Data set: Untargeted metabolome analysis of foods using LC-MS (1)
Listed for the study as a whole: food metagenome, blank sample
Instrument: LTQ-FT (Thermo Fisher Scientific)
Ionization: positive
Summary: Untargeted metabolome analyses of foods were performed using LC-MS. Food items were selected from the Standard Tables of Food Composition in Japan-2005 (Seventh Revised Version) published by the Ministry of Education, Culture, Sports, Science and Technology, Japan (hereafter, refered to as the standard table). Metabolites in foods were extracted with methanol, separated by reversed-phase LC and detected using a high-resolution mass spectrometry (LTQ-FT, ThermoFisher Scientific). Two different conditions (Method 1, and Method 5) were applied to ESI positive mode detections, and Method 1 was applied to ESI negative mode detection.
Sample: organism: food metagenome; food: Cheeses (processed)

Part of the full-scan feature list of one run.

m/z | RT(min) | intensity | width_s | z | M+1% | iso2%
665.460 | 52.43 | 3.3e6 | 25 | 1 | 38 | 8
850.991 | 52.57 | 7.3e6 | 18 | 2 | 91 | -
1114.100 | 52.66 | 2.7e7 | 24 | 1 | 19 | -
1113.851 | 52.66 | 2.1e7 | 24 | 2 | 109 | -
1114.602 | 52.66 | 1.6e7 | 24 | 1 | 6 | -
1113.604 | 52.66 | 8.4e6 | 24 | - | - | -
891.482 | 52.66 | 2.1e6 | 14 | - | - | -
891.682 | 52.66 | 1.7e6 | 19 | - | - | -
891.283 | 52.66 | 1.7e6 | 19 | - | - | -
891.884 | 52.66 | 1.4e6 | 19 | - | - | -
1101.619 | 52.73 | 8.2e6 | 29 | 2 | 129 | -
734.747 | 52.73 | 8.0e6 | 29 | 3 | 121 | -
1110.632 | 52.81 | 1.5e6 | 38 | 2 | 69 | -
1066.633 | 52.98 | 1.6e6 | 20 | 1 | 68 | -
533.819 | 52.98 | 1.3e6 | 20 | 2 | 60 | -
1109.610 | 53.23 | 3.7e6 | 19 | - | - | -
1064.330 | 53.23 | 3.7e6 | 24 | 1 | 18 | -
1109.362 | 53.23 | 2.7e6 | 19 | 2 | 114 | -
1110.115 | 53.23 | 2.0e6 | 28 | - | - | -
1064.077 | 53.29 | 3.0e6 | 24 | 2 | 109 | -
1064.834 | 53.29 | 2.3e6 | 24 | - | - | -
809.486 | 53.37 | 3.9e6 | 28 | 2 | 91 | -
1017.804 | 53.37 | 1.5e6 | 23 | 2 | 65 | -
980.427 | 53.37 | 1.4e6 | 33 | 1 | 63 | -
1017.554 | 53.37 | 1.3e6 | 23 | 2 | 120 | -
932.193 | 53.45 | 1.2e7 | 19 | 3 | 180 | -
699.649 | 53.45 | 1.7e6 | 25 | 2 | 53 | -
699.901 | 53.45 | 1.6e6 | 19 | - | - | -
1397.799 | 53.53 | 4.1e6 | 20 | 2 | 166 | -
932.005 | 53.53 | 2.1e6 | 20 | - | - | -
1242.003 | 53.53 | 2.1e6 | 25 | 3 | 215 | -
957.021 | 53.79 | 2.3e7 | 25 | 1 | 11 | -
956.769 | 53.79 | 2.0e7 | 25 | 2 | 91 | -
1275.031 | 53.79 | 1.2e7 | 29 | 3 | 201 | -
957.521 | 53.79 | 1.2e7 | 25 | 1 | 3 | -
956.519 | 53.79 | 9.6e6 | 25 | - | - | -
1044.810 | 53.79 | 1.6e6 | 25 | 2 | 67 | -
1044.557 | 53.79 | 1.4e6 | 25 | 2 | 98 | -
1392.751 | 53.95 | 2.0e6 | 25 | - | - | -
1348.384 | 54.15 | 2.1e6 | 36 | - | - | -
